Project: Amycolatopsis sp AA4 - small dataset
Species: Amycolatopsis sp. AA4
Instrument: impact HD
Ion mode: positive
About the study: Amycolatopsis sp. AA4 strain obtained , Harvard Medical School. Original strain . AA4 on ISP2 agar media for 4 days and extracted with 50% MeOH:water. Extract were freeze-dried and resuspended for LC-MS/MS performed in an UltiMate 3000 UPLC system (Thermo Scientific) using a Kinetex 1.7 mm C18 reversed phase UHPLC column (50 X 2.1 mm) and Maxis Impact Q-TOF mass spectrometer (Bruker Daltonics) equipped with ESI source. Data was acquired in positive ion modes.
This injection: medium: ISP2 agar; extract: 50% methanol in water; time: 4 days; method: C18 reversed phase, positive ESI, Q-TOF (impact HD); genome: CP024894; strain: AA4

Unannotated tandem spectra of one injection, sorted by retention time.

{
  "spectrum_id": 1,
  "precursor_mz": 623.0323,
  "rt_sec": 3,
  "peakList": [[289.9305,6.7],[290.9160,4.1],[331.9427,8.1],[351.9502,6.6],[393.9630,14.0],[413.9693,10.8],[415.9669,9.2],[455.9835,15.9],[475.9870,16.0],[477.9841,35.2],[540.0037,77.7],[541.0054,8.1],[558.0158,27.9],[623.0332,100.0]]
}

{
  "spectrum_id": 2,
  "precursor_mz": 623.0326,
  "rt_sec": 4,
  "peakList": [[331.9420,8.0],[351.9512,6.8],[393.9633,15.7],[413.9698,10.5],[415.9665,10.8],[455.9822,13.3],[457.9782,5.0],[475.9890,14.2],[477.9836,25.5],[540.0037,81.0],[541.0056,8.8],[558.0146,28.4],[559.0176,4.2],[623.0325,100.0]]
}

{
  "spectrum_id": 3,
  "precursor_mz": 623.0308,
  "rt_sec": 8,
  "peakList": [[269.9247,5.5],[289.9312,5.3],[331.9448,8.3],[351.9482,6.5],[393.9635,17.1],[413.9693,11.7],[415.9651,10.5],[455.9827,11.7],[475.9906,16.2],[477.9853,30.0],[540.0035,81.8],[541.0059,10.9],[558.0134,25.6],[623.0300,100.0]]
}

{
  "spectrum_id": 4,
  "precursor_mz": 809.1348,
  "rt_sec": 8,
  "peakList": [[84.9981,4.5],[91.0092,9.5],[96.9985,4.2],[115.0121,6.1],[127.0141,6.8],[145.0261,38.0],[163.0384,100.0],[164.0416,9.7],[181.0513,3.7],[229.0529,3.1],[271.0642,3.0],[307.0871,5.7],[325.1038,12.4],[405.0610,3.9]]
}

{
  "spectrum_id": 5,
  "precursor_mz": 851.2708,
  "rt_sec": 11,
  "peakList": [[145.0285,0.9],[325.0974,1.2],[347.0812,1.0],[365.0966,8.8],[366.1019,2.5],[381.0688,3.0],[509.1450,4.7],[527.1569,5.1],[528.1591,1.5],[671.2103,0.9],[689.2130,3.6],[705.1787,0.9],[849.2391,2.4],[851.2673,100.0]]
}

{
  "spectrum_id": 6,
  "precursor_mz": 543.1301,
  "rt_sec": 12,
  "peakList": [[365.0969,72.0],[366.0937,8.7],[367.1076,4.6],[381.0761,3.9],[382.0460,3.5],[414.1548,2.7],[541.1694,16.3],[543.1292,100.0]]
}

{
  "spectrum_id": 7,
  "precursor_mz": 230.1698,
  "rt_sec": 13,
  "peakList": [[72.0131,4.0],[84.0507,5.0],[100.0473,100.0],[101.0507,9.0],[112.0857,2.9],[114.0652,15.6],[127.0069,4.9],[130.0629,2.3],[166.0763,2.3],[171.1268,5.2],[184.0888,3.2],[212.1593,3.2],[213.1423,3.4],[230.1691,11.8]]
}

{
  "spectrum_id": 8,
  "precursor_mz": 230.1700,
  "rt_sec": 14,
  "peakList": [[72.0135,2.7],[72.0491,2.7],[84.0502,3.1],[100.0477,100.0],[101.0506,6.4],[114.0646,12.4],[127.0060,3.3],[143.0941,2.4],[171.1282,5.5],[213.1425,5.3],[230.1698,13.6]]
}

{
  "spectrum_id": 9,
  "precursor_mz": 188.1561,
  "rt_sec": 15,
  "peakList": [[70.0342,2.5],[72.0134,3.6],[72.0488,42.8],[84.0511,15.1],[86.0670,3.6],[100.0475,100.0],[112.0477,3.1],[112.0839,8.5],[114.0648,3.2],[116.0454,3.5],[122.0330,3.3],[171.1276,8.3],[172.1316,3.0],[188.1558,4.9]]
}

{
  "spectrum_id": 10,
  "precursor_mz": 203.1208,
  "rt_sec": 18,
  "peakList": [[70.0341,10.0],[72.0125,8.2],[84.0507,36.4],[98.0320,22.2],[98.0687,17.7],[100.0478,100.0],[101.0495,6.1],[102.0630,13.9],[114.0649,24.3],[126.0667,33.5],[130.0631,7.4],[143.0941,15.1],[144.0757,7.6],[186.0918,8.0]]
}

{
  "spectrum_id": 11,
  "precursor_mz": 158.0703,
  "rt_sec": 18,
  "peakList": [[68.0180,3.2],[70.0330,59.2],[71.0360,4.6],[83.0293,5.7],[85.0463,7.3],[93.0152,3.4],[95.0319,12.7],[98.0418,2.8],[110.0458,5.4],[112.0606,100.0],[113.0033,5.5],[113.0617,8.1],[141.0417,7.4],[158.0709,49.8]]
}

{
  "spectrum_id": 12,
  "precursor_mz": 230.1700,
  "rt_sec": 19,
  "peakList": [[70.0329,7.1],[72.0126,5.6],[72.0489,2.5],[84.0506,5.9],[100.0477,100.0],[101.0507,5.1],[114.0649,12.5],[116.0446,2.8],[127.0073,9.3],[158.0592,3.1],[171.1281,2.8],[184.0878,10.5],[213.1426,3.9],[230.1698,9.1]]
}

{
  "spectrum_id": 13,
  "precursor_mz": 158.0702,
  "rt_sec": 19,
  "peakList": [[70.0331,70.3],[85.0457,6.7],[95.0321,12.3],[100.0478,6.1],[110.0440,4.6],[111.9951,5.1],[112.0603,100.0],[113.0027,8.1],[113.0434,4.9],[113.0623,9.0],[127.9904,6.6],[130.0391,4.4],[141.0415,11.0],[158.0703,55.2]]
}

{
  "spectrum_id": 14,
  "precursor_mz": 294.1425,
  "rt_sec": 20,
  "peakList": [[86.0665,12.8],[87.0016,6.5],[88.0097,9.8],[112.0126,6.8],[127.0139,7.8],[128.0820,9.9],[132.0770,9.8],[143.0343,9.8],[161.0465,18.7],[212.1106,29.7],[230.1225,100.0],[231.1259,11.1],[258.1189,40.7],[276.1309,23.8]]
}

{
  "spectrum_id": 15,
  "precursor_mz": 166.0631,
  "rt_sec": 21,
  "peakList": [[77.0073,7.2],[91.0248,8.5],[93.0408,7.4],[103.0264,74.2],[104.0300,6.0],[105.0172,5.4],[106.0128,12.8],[120.0549,100.0],[121.0578,9.5],[122.0450,7.4],[147.0433,41.9],[148.0460,5.6],[149.0229,11.5],[164.0716,27.6]]
}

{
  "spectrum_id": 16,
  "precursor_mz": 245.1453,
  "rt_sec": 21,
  "peakList": [[70.0326,33.2],[72.0495,14.8],[84.0512,26.5],[86.0662,23.8],[88.0562,14.4],[112.0487,26.0],[114.0654,21.1],[115.0604,29.3],[116.0443,65.3],[127.0248,15.9],[158.0597,100.0],[158.1068,54.2],[203.1325,42.4],[245.1444,55.6]]
}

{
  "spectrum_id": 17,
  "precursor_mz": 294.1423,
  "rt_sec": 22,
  "peakList": [[86.0665,9.9],[88.0092,6.3],[98.0679,6.3],[112.0129,6.9],[127.0138,6.3],[128.0821,10.5],[132.0775,7.8],[143.0344,10.5],[161.0462,18.9],[212.1105,31.5],[230.1223,100.0],[231.1256,11.0],[258.1190,41.2],[276.1308,21.4]]
}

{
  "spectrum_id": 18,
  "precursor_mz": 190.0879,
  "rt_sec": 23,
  "peakList": [[67.0217,4.3],[70.0334,5.3],[71.0173,11.8],[84.0514,12.9],[86.0667,10.3],[88.0468,4.5],[94.0369,14.4],[95.0199,9.4],[100.0473,4.3],[112.0491,100.0],[113.0526,7.6],[118.0392,8.5],[145.0530,4.6],[146.0367,56.3]]
}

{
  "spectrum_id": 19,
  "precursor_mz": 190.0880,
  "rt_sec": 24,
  "peakList": [[70.0332,9.2],[71.0167,7.8],[84.0506,13.3],[86.0670,6.5],[91.0259,5.0],[94.0361,14.3],[95.0204,7.1],[112.0486,100.0],[113.0526,5.5],[118.0391,10.2],[130.0618,8.8],[145.0524,5.2],[146.0365,63.7],[147.0409,5.5]]
}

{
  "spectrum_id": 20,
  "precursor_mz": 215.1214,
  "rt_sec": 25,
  "peakList": [[70.0331,38.8],[72.0488,46.2],[84.0505,14.2],[98.0330,4.3],[116.0448,100.0],[117.0475,5.4],[125.0455,54.9],[126.0497,5.0],[141.0427,5.6],[151.0275,4.5],[168.0338,5.6],[169.0387,8.1],[170.0498,4.8],[213.0601,5.0]]
}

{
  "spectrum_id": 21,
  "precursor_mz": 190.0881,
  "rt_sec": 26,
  "peakList": [[70.0333,6.4],[71.0172,14.4],[84.0511,18.2],[85.0342,9.0],[86.0672,7.9],[94.0359,11.7],[95.0205,9.2],[112.0491,100.0],[115.0284,6.5],[117.0310,9.7],[118.0384,15.3],[143.0492,6.3],[144.0561,6.2],[146.0370,63.3]]
}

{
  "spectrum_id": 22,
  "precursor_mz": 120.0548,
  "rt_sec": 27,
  "peakList": [[77.0078,53.6],[78.0099,3.2],[81.0028,2.7],[91.0248,31.2],[92.0271,6.1],[93.0404,6.9],[95.0206,28.4],[96.0220,2.8],[102.0186,7.6],[103.0262,100.0],[104.0303,9.7],[105.0167,28.5],[118.0391,7.5],[120.0553,19.0]]
}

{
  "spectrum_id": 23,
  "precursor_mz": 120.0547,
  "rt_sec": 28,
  "peakList": [[65.0066,3.2],[77.0075,66.8],[78.0113,5.6],[91.0249,50.6],[92.0301,6.9],[93.0404,6.3],[95.0204,22.3],[102.0180,9.8],[103.0264,100.0],[104.0300,17.4],[105.0171,47.3],[106.0197,3.1],[118.0377,10.5],[120.0546,21.5]]
}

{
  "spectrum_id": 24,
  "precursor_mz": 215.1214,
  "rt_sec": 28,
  "peakList": [[70.0331,36.0],[72.0488,41.2],[84.0505,8.8],[86.0671,3.8],[97.0471,5.2],[116.0441,100.0],[117.0473,3.9],[125.0457,36.2],[127.0618,5.5],[135.0672,6.4],[141.0423,4.2],[150.0676,4.0],[151.0259,4.9],[169.0396,15.2]]
}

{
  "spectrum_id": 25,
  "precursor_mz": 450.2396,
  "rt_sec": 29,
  "peakList": [[84.0506,24.9],[126.0661,66.9],[150.0682,18.4],[180.0818,10.5],[196.0781,27.1],[221.1112,13.1],[226.0908,12.9],[227.1225,17.3],[267.1201,10.5],[298.1638,13.3],[320.1859,28.4],[366.1938,100.0],[367.1967,22.4],[396.2050,36.0]]
}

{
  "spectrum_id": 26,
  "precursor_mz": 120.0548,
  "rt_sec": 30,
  "peakList": [[65.0044,6.1],[77.0075,85.0],[78.0104,8.1],[91.0251,58.5],[92.0300,7.2],[93.0365,5.8],[95.0201,25.9],[102.0182,5.3],[103.0259,100.0],[104.0271,12.2],[105.0168,53.2],[106.0189,6.3],[118.0382,14.4],[120.0558,28.6]]
}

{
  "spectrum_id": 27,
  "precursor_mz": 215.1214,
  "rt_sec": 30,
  "peakList": [[70.0334,49.1],[72.0490,39.3],[84.0506,8.2],[97.0471,7.8],[108.0545,10.2],[116.0442,100.0],[123.0650,8.7],[125.0452,56.7],[127.0617,7.4],[135.0676,12.6],[141.0417,7.0],[150.0682,16.0],[151.0269,9.9],[169.0401,24.1]]
}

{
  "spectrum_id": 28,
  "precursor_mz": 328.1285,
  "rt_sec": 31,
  "peakList": [[91.0248,13.9],[120.0547,86.5],[132.0560,75.8],[143.0342,14.8],[144.0567,16.9],[161.0465,21.0],[162.0700,18.5],[166.0651,26.4],[178.0653,15.3],[246.0969,29.2],[264.1087,100.0],[265.1118,12.9],[292.1054,70.4],[310.1166,31.2]]
}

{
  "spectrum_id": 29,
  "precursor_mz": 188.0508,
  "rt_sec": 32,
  "peakList": [[86.0662,7.4],[91.0246,19.3],[115.0276,35.8],[116.0332,9.5],[117.0322,14.7],[118.0385,100.0],[119.0420,9.8],[142.0410,20.9],[143.0490,62.1],[144.0562,27.4],[145.0553,4.5],[146.0370,27.2],[155.0381,5.0],[170.0387,10.2]]
}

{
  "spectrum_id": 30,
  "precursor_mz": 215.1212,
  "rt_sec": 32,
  "peakList": [[70.0331,34.7],[72.0487,36.5],[84.0504,9.5],[97.0478,14.8],[99.0635,12.2],[108.0537,12.5],[116.0442,100.0],[125.0453,68.8],[127.0609,12.4],[135.0677,11.8],[141.0423,13.8],[150.0675,11.3],[151.0278,11.2],[169.0398,34.7]]
}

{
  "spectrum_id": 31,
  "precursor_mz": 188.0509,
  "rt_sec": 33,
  "peakList": [[86.0662,5.5],[91.0251,15.6],[115.0275,31.9],[116.0315,5.9],[117.0315,14.0],[118.0390,100.0],[119.0417,6.6],[142.0418,20.0],[143.0491,70.0],[144.0561,24.7],[145.0595,3.6],[146.0363,37.2],[155.0376,5.4],[170.0389,11.1]]
}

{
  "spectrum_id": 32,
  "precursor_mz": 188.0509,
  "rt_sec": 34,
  "peakList": [[86.0659,7.2],[91.0252,19.6],[115.0278,30.5],[116.0323,5.6],[117.0318,13.9],[118.0389,100.0],[119.0421,8.7],[142.0417,21.8],[143.0492,63.2],[144.0562,19.8],[145.0570,3.4],[146.0368,28.4],[155.0392,3.9],[170.0395,7.8]]
}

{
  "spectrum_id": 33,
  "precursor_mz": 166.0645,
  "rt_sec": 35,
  "peakList": [[77.0077,6.8],[79.0238,4.4],[91.0248,6.3],[93.0411,5.6],[95.0199,3.7],[103.0263,75.9],[104.0294,7.1],[105.0162,3.9],[120.0548,100.0],[121.0578,11.1],[122.0338,3.2],[149.0225,3.1],[164.0714,10.4],[166.0639,5.0]]
}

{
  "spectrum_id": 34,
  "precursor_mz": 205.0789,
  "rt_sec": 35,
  "peakList": [[115.0277,18.4],[117.0318,12.7],[118.0388,100.0],[119.0420,8.2],[130.0402,17.4],[132.0561,27.9],[142.0417,20.0],[143.0492,36.5],[144.0570,40.0],[146.0367,92.9],[147.0401,8.0],[159.0700,14.8],[170.0387,15.7],[188.0504,11.9]]
}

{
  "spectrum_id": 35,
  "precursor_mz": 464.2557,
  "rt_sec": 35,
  "peakList": [[84.0508,19.3],[126.0662,67.3],[164.0850,20.6],[178.1022,18.4],[189.1041,14.1],[194.0988,31.3],[210.0946,26.1],[230.1215,14.5],[267.1201,20.6],[334.2019,18.6],[380.2104,100.0],[381.2125,21.5],[392.2114,13.5],[410.2212,49.8]]
}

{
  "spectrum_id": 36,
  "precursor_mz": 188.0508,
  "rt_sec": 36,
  "peakList": [[86.0661,8.4],[91.0249,18.7],[115.0281,29.4],[116.0334,7.7],[117.0324,16.0],[118.0391,100.0],[119.0423,7.2],[142.0413,24.0],[143.0493,66.5],[144.0559,27.8],[146.0367,29.1],[147.0393,3.9],[155.0379,6.4],[170.0383,7.1]]
}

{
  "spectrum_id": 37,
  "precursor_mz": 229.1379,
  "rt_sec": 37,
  "peakList": [[70.0330,45.9],[72.0489,8.7],[84.0140,25.5],[84.0504,10.9],[86.0662,45.6],[116.0443,100.0],[117.0464,6.4],[121.0507,6.6],[127.0072,14.3],[141.0784,8.0],[149.0469,7.8],[164.0873,7.4],[181.0767,7.9],[212.0219,8.7]]
}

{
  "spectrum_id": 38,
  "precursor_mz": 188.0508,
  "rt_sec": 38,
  "peakList": [[86.0660,7.7],[91.0249,19.9],[115.0276,43.4],[116.0308,7.5],[117.0315,20.3],[118.0389,100.0],[119.0427,10.2],[142.0411,26.4],[143.0490,64.5],[144.0558,27.3],[146.0367,29.7],[147.0395,3.5],[155.0384,6.1],[170.0389,14.0]]
}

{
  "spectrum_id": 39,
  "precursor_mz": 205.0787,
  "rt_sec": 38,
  "peakList": [[91.0250,8.1],[115.0275,18.7],[117.0324,14.0],[118.0388,100.0],[119.0415,8.5],[130.0403,16.0],[132.0560,27.7],[142.0413,23.7],[143.0490,43.8],[144.0569,43.3],[146.0367,93.4],[159.0694,15.8],[170.0390,18.5],[188.0509,14.0]]
}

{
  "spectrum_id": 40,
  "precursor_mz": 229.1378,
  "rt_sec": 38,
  "peakList": [[70.0325,44.3],[72.0485,8.9],[84.0141,13.2],[84.0511,12.1],[86.0666,70.2],[100.0459,7.7],[116.0442,100.0],[121.0495,9.2],[127.0078,18.8],[128.0444,6.6],[135.0656,6.4],[141.0781,7.8],[149.0838,8.0],[212.0246,11.4]]
}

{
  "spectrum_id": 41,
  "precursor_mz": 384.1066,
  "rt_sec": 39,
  "peakList": [[120.0549,2.0],[136.0375,12.6],[148.0387,2.0],[162.0556,20.9],[163.0599,2.0],[188.0385,11.1],[192.0322,12.6],[206.0493,11.2],[234.0459,15.2],[252.0575,100.0],[253.0605,10.3],[301.1045,2.3],[384.1077,4.4]]
}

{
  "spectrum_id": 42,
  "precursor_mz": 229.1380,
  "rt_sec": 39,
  "peakList": [[69.0384,6.0],[70.0328,36.5],[72.0492,8.0],[84.0151,7.0],[84.0508,6.6],[86.0665,71.2],[116.0439,100.0],[117.0477,6.9],[121.0501,6.8],[127.0075,11.6],[141.0786,7.7],[149.0479,7.2],[163.0654,11.1],[164.0850,5.6]]
}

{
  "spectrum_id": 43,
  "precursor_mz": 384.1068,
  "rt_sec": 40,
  "peakList": [[136.0378,11.2],[148.0384,2.1],[162.0561,20.0],[188.0384,12.5],[192.0323,13.3],[206.0497,9.4],[234.0461,14.2],[252.0577,100.0],[253.0609,10.5],[301.1056,2.1],[384.1071,3.1]]
}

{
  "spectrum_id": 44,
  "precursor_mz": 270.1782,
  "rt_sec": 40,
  "peakList": [[84.0501,6.2],[98.0320,22.9],[125.0455,16.7],[138.1028,11.5],[141.0782,10.2],[148.0891,8.5],[166.1011,12.9],[183.1291,66.5],[184.1330,6.2],[209.1109,30.9],[211.1264,100.0],[212.1284,13.1],[253.1504,5.5],[270.1784,18.6]]
}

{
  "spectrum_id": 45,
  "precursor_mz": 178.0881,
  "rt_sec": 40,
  "peakList": [[106.0133,5.9],[107.0208,14.1],[108.0279,13.1],[120.0293,2.8],[130.0412,3.3],[133.0259,13.8],[134.0339,54.6],[135.0418,53.8],[136.0486,10.7],[149.0591,3.1],[162.0557,12.9],[163.0636,19.5],[176.0723,18.5],[178.0882,100.0]]
}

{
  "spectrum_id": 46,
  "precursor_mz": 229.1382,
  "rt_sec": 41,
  "peakList": [[69.0371,6.4],[70.0329,38.7],[72.0492,6.8],[84.0142,4.4],[84.0509,7.3],[86.0664,72.2],[113.0804,4.7],[116.0438,100.0],[121.0501,7.9],[127.0076,10.7],[141.0788,4.8],[149.0479,5.1],[210.0589,5.0],[212.0209,7.4]]
}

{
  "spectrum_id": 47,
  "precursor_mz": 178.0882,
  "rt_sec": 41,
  "peakList": [[106.0121,5.0],[107.0203,14.2],[108.0277,13.7],[120.0297,3.3],[133.0264,13.4],[134.0343,47.7],[135.0421,52.1],[136.0480,7.4],[149.0581,3.3],[162.0563,13.0],[163.0637,21.2],[166.0266,3.6],[176.0720,20.1],[178.0882,100.0]]
}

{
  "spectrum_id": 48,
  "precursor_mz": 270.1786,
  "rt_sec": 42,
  "peakList": [[86.0667,4.7],[98.0317,21.7],[125.0456,12.4],[138.1040,10.2],[141.0785,7.9],[148.0890,7.1],[166.1009,15.0],[183.1292,63.9],[184.1321,6.5],[209.1105,23.0],[211.1264,100.0],[212.1299,11.4],[253.1510,5.0],[270.1783,17.7]]
}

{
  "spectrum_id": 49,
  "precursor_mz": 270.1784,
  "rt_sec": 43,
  "peakList": [[86.0659,4.9],[98.0317,21.1],[125.0451,9.4],[138.1035,11.2],[141.0785,10.1],[148.0883,5.1],[166.1008,13.4],[183.1292,61.2],[184.1324,6.1],[209.1104,17.9],[211.1264,100.0],[212.1293,12.4],[253.1504,5.1],[270.1779,15.7]]
}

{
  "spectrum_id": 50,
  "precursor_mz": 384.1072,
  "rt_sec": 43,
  "peakList": [[116.0444,2.4],[120.0548,2.6],[136.0383,12.2],[162.0555,17.3],[188.0381,10.0],[192.0317,11.7],[206.0491,8.7],[234.0453,15.4],[252.0578,100.0],[253.0597,10.1],[301.1069,3.1],[384.1068,3.8]]
}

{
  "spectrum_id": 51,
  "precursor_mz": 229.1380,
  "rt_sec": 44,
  "peakList": [[69.0370,5.1],[70.0329,33.1],[72.0484,4.4],[84.0501,4.6],[86.0665,58.0],[87.0701,3.0],[100.0474,2.5],[113.0806,5.6],[116.0440,100.0],[117.0472,5.2],[121.0476,3.6],[127.0077,5.2],[141.0785,3.7],[212.0214,4.4]]
}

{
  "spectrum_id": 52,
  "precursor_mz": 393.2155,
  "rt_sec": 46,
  "peakList": [[150.0687,15.7],[164.0853,46.3],[182.0977,11.5],[196.0782,13.4],[196.1144,17.5],[198.0938,13.7],[212.1107,31.6],[216.1054,30.3],[230.1222,88.2],[309.1691,100.0],[310.1722,13.8],[339.1814,20.2],[355.1773,13.6],[357.1928,38.8]]
}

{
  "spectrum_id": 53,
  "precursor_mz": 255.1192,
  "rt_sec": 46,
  "peakList": [[84.0506,15.8],[94.0361,7.3],[96.0525,4.8],[120.0545,11.2],[132.0561,5.0],[133.0632,11.0],[134.0710,11.8],[146.0735,5.9],[148.0889,100.0],[149.0921,10.0],[158.0743,11.8],[163.1003,6.8],[175.1024,27.0],[176.0865,6.9]]
}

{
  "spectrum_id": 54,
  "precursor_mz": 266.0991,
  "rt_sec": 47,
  "peakList": [[95.0312,10.2],[125.0455,36.5],[176.0605,8.9],[177.0697,8.9],[183.1293,14.8],[190.0779,28.3],[202.0786,100.0],[203.0832,13.2],[209.1104,65.8],[211.1261,15.8],[220.0909,28.1],[226.1384,11.2],[236.0868,9.2],[248.0869,23.5]]
}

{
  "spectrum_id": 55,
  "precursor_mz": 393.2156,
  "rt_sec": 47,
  "peakList": [[86.0666,12.1],[150.0683,25.1],[164.0855,39.9],[182.0970,15.0],[196.1148,12.6],[198.0943,20.0],[212.1104,29.7],[216.1055,40.3],[230.1225,73.6],[309.1694,100.0],[310.1724,15.9],[339.1812,19.0],[355.1772,11.3],[357.1921,32.6]]
}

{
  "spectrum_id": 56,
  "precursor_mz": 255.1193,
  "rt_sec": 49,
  "peakList": [[82.0347,6.0],[84.0500,19.5],[94.0363,7.0],[120.0549,12.5],[132.0556,9.5],[133.0642,12.7],[134.0717,25.1],[146.0713,7.5],[148.0890,100.0],[149.0911,10.4],[158.0735,10.4],[163.1018,6.7],[175.1034,27.9],[176.0864,6.1]]
}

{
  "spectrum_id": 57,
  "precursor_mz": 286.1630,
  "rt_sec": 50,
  "peakList": [[70.0333,33.9],[84.0505,24.2],[86.0667,14.9],[98.0682,12.7],[127.0606,12.9],[128.0447,14.5],[130.0609,10.3],[143.0953,12.5],[144.0796,9.8],[150.0551,17.0],[152.0359,11.8],[173.0712,100.0],[181.0743,9.9],[182.0837,22.3]]
}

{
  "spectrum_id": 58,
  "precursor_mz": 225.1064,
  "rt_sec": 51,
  "peakList": [[91.0249,8.1],[107.0329,10.6],[108.0410,15.4],[116.0451,5.6],[119.0235,6.6],[120.0541,7.3],[123.0171,5.5],[134.0717,20.6],[136.0513,19.4],[161.0855,100.0],[162.0894,10.5],[185.0628,13.8],[186.0698,20.9],[207.0946,25.5]]
}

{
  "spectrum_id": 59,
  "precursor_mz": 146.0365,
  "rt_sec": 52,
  "peakList": [[77.0079,6.8],[84.0143,4.6],[91.0254,24.8],[92.0287,3.3],[104.0223,9.3],[115.0279,6.2],[116.0327,2.2],[117.0309,20.6],[118.0381,22.4],[128.0233,10.5],[129.0257,2.1],[143.0492,7.1],[144.0556,6.1],[146.0365,100.0]]
}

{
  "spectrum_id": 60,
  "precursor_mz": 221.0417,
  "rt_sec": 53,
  "peakList": [[84.0506,3.4],[107.0328,24.9],[108.0408,77.2],[109.0433,4.0],[120.0549,5.6],[135.0673,3.5],[159.0580,4.9],[169.0410,7.6],[170.0502,5.8],[174.0457,4.2],[185.0622,80.9],[186.0698,100.0],[187.0725,9.6],[221.0414,23.4]]
}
